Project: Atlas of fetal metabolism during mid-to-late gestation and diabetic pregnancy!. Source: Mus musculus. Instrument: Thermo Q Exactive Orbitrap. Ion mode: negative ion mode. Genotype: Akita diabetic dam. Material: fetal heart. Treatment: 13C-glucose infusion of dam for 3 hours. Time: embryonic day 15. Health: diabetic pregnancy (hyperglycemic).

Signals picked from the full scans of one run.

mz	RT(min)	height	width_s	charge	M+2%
363.153	6.17	8.4e4	19	-	-
205.082	6.17	6.4e4	23	-	-
280.120	6.17	5.7e4	16	-	-
144.065	6.17	4.3e4	26	-	-
552.258	6.17	3.7e4	19	-	-
379.117	6.17	3.7e4	13	-	-
162.039	6.17	3.1e4	35	-	-
242.103	6.17	3.0e4	111	-	-
248.129	6.17	3.0e4	13	-	-
304.079	6.17	2.9e4	19	-	-
309.599	6.17	2.8e4	22	-	-
361.173	6.17	2.7e4	19	-	-
146.061	6.17	2.6e4	22	-	-
70.028	6.17	2.5e4	19	-	-
242.114	6.17	2.5e4	16	-	-
223.043	6.17	2.5e4	20	-	-
166.017	6.17	2.2e4	32	-	-
160.045	6.17	2.1e4	26	-	-
574.240	6.17	1.9e4	13	-	-
620.205	6.17	1.6e4	13	-	-
263.077	6.17	1.6e4	19	-	-
242.175	6.17	1.6e4	48	-	-
348.053	6.17	1.5e4	16	-	-
195.050	6.17	1.5e4	42	-	-
158.045	6.17	1.2e4	16	-	-
263.093	6.22	1.3e5	19	-	-
229.047	6.22	9.9e4	22	-	-
118.049	6.22	7.4e4	38	-	-
339.191	6.22	7.3e4	19	-	-
145.060	6.22	7.2e4	26	-	-
295.083	6.22	6.3e4	16	-	-
159.076	6.22	6.2e4	19	-	-
502.275	6.22	6.0e4	19	-	-
524.257	6.22	3.7e4	16	-	-
174.076	6.22	3.7e4	35	-	-
154.061	6.22	3.6e4	42	-	-
219.991	6.22	3.4e4	19	-	-
184.989	6.22	3.2e4	48	-	-
114.018	6.22	2.9e4	38	-	-
244.118	6.22	2.6e4	51	-	-
120.079	6.22	2.6e4	16	-	-
385.145	6.22	2.5e4	19	-	-
155.020	6.22	2.3e4	19	-	-
86.023	6.22	2.3e4	105	-	-
163.039	6.22	2.1e4	16	-	-
155.992	6.22	2.0e4	26	-	-
127.050	6.22	1.4e4	38	-	-
240.123	6.22	1.3e4	22	-	-
132.029	6.28	1.7e5	32	-	-
185.005	6.28	1.4e5	25	-	-
547.206	6.28	6.3e4	29	1	-
83.012	6.28	5.6e4	25	-	-
201.087	6.28	5.0e4	26	-	-
167.012	6.28	5.0e4	22	-	-
348.086	6.28	3.7e4	19	-	-
241.093	6.28	3.4e4	19	-	-
97.026	6.28	3.1e4	25	-	-
182.948	6.28	2.9e4	51	-	-
365.192	6.28	2.9e4	19	-	-
334.080	6.28	2.8e4	19	-	-
101.034	6.28	2.7e4	19	-	-
500.296	6.28	2.7e4	16	-	-
268.103	6.28	2.5e4	16	-	-
141.066	6.28	2.4e4	22	-	-
222.134	6.28	2.2e4	19	-	-
193.071	6.28	2.2e4	26	-	-
205.071	6.28	2.1e4	22	-	-
258.074	6.28	1.9e4	19	-	-
216.087	6.28	1.9e4	35	-	-
94.982	6.28	1.5e4	89	-	-
240.143	6.28	1.3e4	42	-	-
262.129	6.33	2.4e5	19	1	-
141.015	6.33	2.1e5	29	-	-
138.038	6.33	1.9e5	19	-	-
99.044	6.33	1.9e5	25	-	-
308.115	6.33	1.7e5	19	-	-
327.158	6.33	1.7e5	29	1	-
73.028	6.33	1.6e5	25	-	-
225.037	6.33	1.2e5	19	-	-
203.103	6.33	1.0e5	25	-	-
383.202	6.33	9.6e4	19	-	-
160.096	6.33	9.4e4	25	-	-
544.307	6.33	7.8e4	19	-	-
290.087	6.33	7.5e4	22	-	-
137.035	6.33	7.1e4	22	-	-
96.976	6.33	7.1e4	378	-	-
381.223	6.33	7.1e4	19	-	-
146.081	6.33	6.7e4	29	-	-
542.327	6.33	6.5e4	16	-	-
360.129	6.33	6.4e4	19	-	-
182.956	6.33	5.9e4	42	-	-
178.107	6.33	4.8e4	25	-	-
204.087	6.33	4.3e4	29	-	-
183.026	6.33	4.2e4	42	-	-
307.119	6.33	3.8e4	13	-	-
206.102	6.33	3.4e4	25	-	-
344.132	6.33	3.1e4	19	-	-
339.109	6.33	2.9e4	13	-	-
260.149	6.33	2.9e4	19	-	-
160.060	6.33	2.9e4	32	-	-
200.979	6.33	2.2e4	19	-	-
203.092	6.33	2.1e4	22	-	-
202.082	6.33	2.1e4	48	-	-
488.263	6.33	2.0e4	19	-	-
171.999	6.33	1.9e4	13	-	-
256.085	6.33	1.9e4	29	-	-
201.123	6.33	1.7e4	13	-	-
465.205	6.33	1.7e4	13	-	-
344.101	6.38	1.6e5	13	-	-
353.155	6.38	1.6e5	16	-	-
349.160	6.38	1.3e5	16	-	-
224.998	6.38	5.4e4	32	-	-
342.118	6.38	4.7e4	22	-	-
411.094	6.38	4.6e4	22	-	-
176.055	6.38	3.7e4	22	-	-
417.187	6.38	3.7e4	16	-	-
252.065	6.38	3.5e4	22	-	-
159.040	6.38	2.9e4	19	-	-
273.100	6.38	2.5e4	22	-	-
111.018	6.43	1.8e5	22	-	-
113.023	6.43	1.7e5	26	-	-
367.104	6.43	1.4e5	16	-	-
283.029	6.43	9.5e4	22	-	-
290.067	6.43	6.1e4	32	-	-
383.113	6.43	6.0e4	19	-	-
361.006	6.43	5.7e4	19	-	-
224.055	6.43	5.5e4	26	-	-
236.077	6.43	4.9e4	22	-	-
242.051	6.43	4.5e4	19	-	-
211.038	6.43	4.0e4	29	-	-
174.991	6.43	3.9e4	19	-	-
366.108	6.43	3.6e4	13	-	-
304.101	6.43	3.5e4	29	-	-
282.033	6.43	2.8e4	13	-	-
340.160	6.43	2.7e4	13	-	-
195.074	6.43	2.6e4	19	-	-
185.075	6.43	2.4e4	16	-	-
265.030	6.43	1.9e4	16	-	-
144.102	6.43	1.7e4	19	-	-
133.017	6.43	1.6e4	73	-	-
356.119	6.43	1.5e4	13	-	-
173.117	6.43	1.4e4	13	-	-
362.102	6.49	2.4e5	22	1	-
133.013	6.49	1.3e5	32	-	-
245.113	6.49	7.2e4	42	-	-
182.955	6.49	7.1e4	67	-	-
153.015	6.49	6.2e4	19	-	-
343.087	6.49	6.2e4	16	-	-
193.034	6.49	4.2e4	29	-	-
259.043	6.49	3.0e4	16	-	-
318.102	6.49	2.6e4	16	-	-
310.077	6.49	2.6e4	32	-	-
358.125	6.49	2.5e4	16	-	-
359.119	6.49	2.0e4	13	-	-
182.949	6.49	1.9e4	29	-	-
88.003	6.49	1.6e4	29	-	-
253.092	6.49	1.5e4	13	-	-
102.055	6.54	2.0e5	32	-	-
322.082	6.54	1.3e5	19	-	-
135.070	6.54	1.2e5	26	-	-
321.113	6.54	7.4e4	16	-	-
296.134	6.54	7.1e4	19	-	-
135.035	6.54	6.7e4	32	-	-
135.019	6.54	4.8e4	29	-	-
197.003	6.54	4.4e4	13	-	-
190.013	6.54	4.4e4	22	-	-
329.098	6.54	4.4e4	19	-	-
227.103	6.54	4.2e4	92	-	-
372.114	6.54	2.8e4	13	-	-
390.143	6.54	2.5e4	13	-	-
156.942	6.54	2.5e4	105	-	-
152.995	6.54	2.1e4	16	-	-
188.938	6.54	2.1e4	13	-	-
134.960	6.54	1.9e4	58	-	-
276.931	6.54	1.8e4	22	-	-
290.028	6.54	1.6e4	13	-	-
185.027	6.54	1.4e4	26	-	-
228.204	6.54	1.3e4	16	-	-
293.048	6.59	2.3e5	16	-	-
308.994	6.59	2.1e5	16	-	-
173.081	6.59	1.8e5	22	1	-
157.010	6.59	1.3e5	16	-	-
267.025	6.59	1.1e5	16	-	-
219.011	6.59	4.1e4	13	-	-
324.072	6.59	3.2e4	13	-	-
94.992	6.59	3.1e4	73	-	-
190.986	6.59	2.9e4	13	-	-
408.109	6.59	2.6e4	16	-	-
390.097	6.59	2.5e4	16	-	-
258.920	6.59	2.3e4	25	-	-
72.992	6.59	1.4e4	32	-	-
135.023	6.65	1.8e5	32	-	-
278.056	6.65	1.8e5	19	-	-
239.003	6.65	1.6e5	32	-	-
303.057	6.65	1.4e5	16	-	-
346.117	6.65	1.4e5	19	1	-
334.990	6.65	1.2e5	25	-	-
211.000	6.65	1.1e5	19	-	-
316.980	6.65	1.0e5	19	-	-
135.033	6.65	9.9e4	26	-	-
135.006	6.65	9.5e4	19	-	-
456.130	6.65	7.0e4	25	-	-
403.061	6.65	5.7e4	16	-	-
196.073	6.65	5.1e4	19	-	-
203.053	6.65	5.0e4	22	-	-
313.022	6.65	4.7e4	13	-	-
418.156	6.65	4.5e4	22	-	-
333.994	6.65	3.5e4	19	-	-
315.983	6.65	2.4e4	13	-	-
78.957	6.65	1.8e4	13	-	-
135.010	6.70	2.2e5	25	-	-
324.097	6.70	1.4e5	22	-	-
194.984	6.70	9.5e4	16	-	-
135.050	6.70	7.6e4	22	-	-
257.818	6.70	6.3e4	12	-	-
255.821	6.70	6.2e4	25	-	-
224.012	6.70	5.9e4	16	-	-
331.114	6.70	5.7e4	19	-	-
252.883	6.70	5.1e4	19	-	-
254.881	6.70	4.9e4	19	-	-
135.015	6.70	4.3e4	10	-	-
142.916	6.70	4.2e4	22	-	-
140.918	6.70	4.1e4	19	-	-
298.023	6.70	4.1e4	41	-	-
309.063	6.70	4.1e4	12	-	-
292.066	6.70	4.0e4	16	-	-
238.006	6.70	3.9e4	32	-	-
323.128	6.70	2.6e4	13	-	-
328.924	6.70	2.0e4	19	-	-
236.173	6.70	1.6e4	29	-	-
419.007	6.70	1.6e4	13	-	-
78.917	6.75	1.2e5	28	-	-
178.071	6.75	1.2e5	28	-	-
226.038	6.75	1.1e5	22	-	-
187.091	6.75	1.0e5	28	-	-
373.098	6.75	8.3e4	25	-	-
214.955	6.75	7.5e4	16	-	-
406.127	6.75	7.4e4	35	-	-
216.953	6.75	7.2e4	16	-	-
250.947	6.75	3.6e4	16	-	-
136.876	6.75	3.1e4	12	-	-
318.975	6.75	3.1e4	22	-	-
288.908	6.75	2.5e4	16	-	-
74.960	6.75	2.5e4	25	-	-
160.841	6.81	2.1e5	25	-	-
260.997	6.81	2.0e5	19	-	-
262.995	6.81	2.0e5	19	-	-
162.838	6.81	2.0e5	25	-	-
303.001	6.81	1.8e5	22	-	-
210.931	6.81	1.7e5	28	-	-
304.015	6.81	1.6e5	22	-	-
285.045	6.81	1.5e5	18	-	-
80.915	6.81	1.3e5	28	-	-
352.092	6.81	1.0e5	25	-	-
96.958	6.81	9.8e4	12	-	-
411.081	6.81	9.4e4	25	-	-
330.918	6.81	8.8e4	15	-	-
205.036	6.81	7.1e4	22	-	-
164.835	6.81	6.6e4	18	-	-
455.116	6.81	6.6e4	22	-	-
312.907	6.81	6.4e4	16	-	-
355.104	6.81	6.3e4	19	-	-
362.956	6.81	6.0e4	15	-	-
360.960	6.81	5.2e4	18	-	-
362.045	6.81	4.5e4	15	-	-
135.008	6.81	4.0e4	38	-	-
269.014	6.81	3.5e4	16	-	-
514.088	6.81	3.5e4	16	-	-
127.025	6.81	3.3e4	16	-	-
327.056	6.81	3.2e4	19	-	-
363.022	6.81	2.8e4	22	-	-
96.983	6.81	2.7e4	193	-	-
292.003	6.81	2.3e4	19	-	-
184.081	6.81	2.2e4	19	-	-
252.054	6.81	2.0e4	19	-	-
375.114	6.86	2.1e5	34	-	-
196.064	6.86	1.4e5	22	-	-
245.002	6.86	1.2e5	21	-	-
225.065	6.86	1.1e5	18	-	-
304.998	6.86	1.1e5	22	-	-
306.012	6.86	1.1e5	22	-	-
150.885	6.86	8.6e4	18	-	-
152.882	6.86	8.1e4	18	-	-
285.536	6.86	7.5e4	24	-	-
386.129	6.86	7.4e4	15	-	-
170.832	6.86	6.6e4	28	-	-
371.135	6.86	6.2e4	22	-	-
220.057	6.86	5.9e4	18	-	-
349.016	6.86	5.5e4	18	-	-
132.866	6.86	4.8e4	43	-	-
218.940	6.86	4.6e4	22	-	-
363.970	6.86	4.5e4	15	-	-
130.956	6.86	4.4e4	15	-	-
364.042	6.86	4.3e4	19	-	-
246.999	6.86	3.8e4	15	-	-
110.898	6.86	3.7e4	22	-	-
108.900	6.86	3.7e4	18	-	-
98.955	6.86	3.5e4	22	-	-
381.083	6.86	3.1e4	15	-	-
154.879	6.86	3.0e4	12	-	-
245.094	6.86	2.9e4	24	-	-
348.113	6.86	2.9e4	22	-	-
144.868	6.86	2.8e4	12	-	-
256.113	6.91	2.3e5	18	-	-
326.064	6.91	2.0e5	15	-	-
313.040	6.91	2.0e5	18	-	-
134.893	6.91	2.0e5	28	-	-
253.103	6.91	1.6e5	21	-	-
324.115	6.91	1.1e5	18	-	-
330.059	6.91	8.6e4	28	-	-
338.062	6.91	8.5e4	18	-	-
316.079	6.91	7.4e4	18	-	-
292.089	6.91	7.2e4	18	-	-
214.048	6.91	7.0e4	24	-	-
391.016	6.91	6.8e4	18	-	-
136.890	6.91	6.7e4	34	-	-
308.051	6.91	6.5e4	15	-	-
328.061	6.91	6.4e4	15	-	-
398.134	6.91	6.1e4	18	-	-
289.079	6.91	5.9e4	15	-	-
332.016	6.91	5.2e4	15	-	-
286.911	6.91	5.2e4	25	-	-
330.019	6.91	4.8e4	15	-	-
251.053	6.91	4.8e4	21	-	-
312.043	6.91	4.6e4	15	-	-
274.177	6.91	4.1e4	21	-	-
168.835	6.91	3.9e4	25	-	-
289.049	6.91	3.9e4	15	-	-
132.056	6.91	3.8e4	12	-	-
209.933	6.91	3.8e4	22	-	-
362.027	6.91	3.5e4	12	-	-
326.112	6.91	3.3e4	12	-	-
226.995	6.91	3.1e4	28	-	-
288.139	6.91	3.0e4	22	-	-
195.010	6.91	3.0e4	18	-	-
172.829	6.91	2.8e4	19	-	-
376.053	6.91	2.2e4	22	-	-
308.009	6.91	2.1e4	15	-	-
290.088	6.96	1.8e5	18	-	-
245.084	6.96	1.5e5	24	-	-
460.166	6.96	1.5e5	18	-	-
160.060	6.96	1.4e5	24	-	-
490.176	6.96	1.1e5	15	-	-
244.998	6.96	1.1e5	28	-	-
245.054	6.96	1.1e5	18	-	-
299.992	6.96	1.0e5	15	-	-
139.983	6.96	9.6e4	28	-	-
193.012	6.96	9.0e4	21	-	-
426.129	6.96	8.6e4	28	-	-
201.801	6.96	8.4e4	24	-	-
371.082	6.96	7.6e4	43	-	-
283.113	6.96	7.5e4	28	-	-
321.000	6.96	7.4e4	15	-	-
319.003	6.96	7.2e4	21	-	-
247.081	6.96	5.4e4	21	-	-
96.972	6.96	5.3e4	18	-	-
272.062	6.96	5.2e4	21	-	-
227.951	6.96	4.7e4	12	-	-
206.102	6.96	3.5e4	12	-	-
191.066	6.96	3.2e4	12	-	-
134.864	6.96	2.7e4	22	-	-
185.011	6.96	2.6e4	12	-	-
447.197	6.96	2.4e4	15	-	-
132.047	6.96	1.8e4	35	-	-
260.980	7.01	1.8e5	21	-	-
192.050	7.01	1.3e5	21	-	-
189.087	7.01	1.3e5	21	-	-
176.008	7.01	1.1e5	18	-	-
182.934	7.01	8.8e4	25	-	-
179.018	7.01	6.5e4	28	-	-
457.135	7.01	6.3e4	21	-	-
72.008	7.01	5.3e4	34	-	-
321.048	7.01	4.8e4	21	-	-
336.110	7.01	4.6e4	12	-	-
118.036	7.01	4.5e4	21	-	-
332.056	7.01	2.5e4	15	-	-
405.124	7.06	2.0e5	15	-	-
258.982	7.06	2.0e5	18	-	-
350.030	7.06	1.3e5	12	-	-
352.027	7.06	8.9e4	12	-	-
502.145	7.06	8.3e4	15	-	-
184.060	7.06	7.8e4	81	-	-
195.039	7.06	7.1e4	15	-	-
499.136	7.06	4.8e4	12	-	-
216.993	7.06	4.5e4	22	-	-
176.055	7.06	4.3e4	28	-	-
178.005	7.06	4.0e4	12	-	-
385.115	7.06	3.9e4	12	-	-
239.076	7.11	1.9e5	24	-	-
413.110	7.11	1.9e5	15	-	-
103.997	7.11	1.6e5	431	-	-
328.124	7.11	1.6e5	24	-	-
396.118	7.11	1.4e5	15	-	-
214.995	7.11	1.2e5	22	-	-
549.173	7.11	1.2e5	12	-	-
195.078	7.11	1.1e5	22	-	-
369.120	7.11	1.0e5	18	-	-
403.135	7.11	7.1e4	18	-	-
215.009	7.11	6.0e4	28	-	-
306.099	7.11	5.8e4	19	-	-
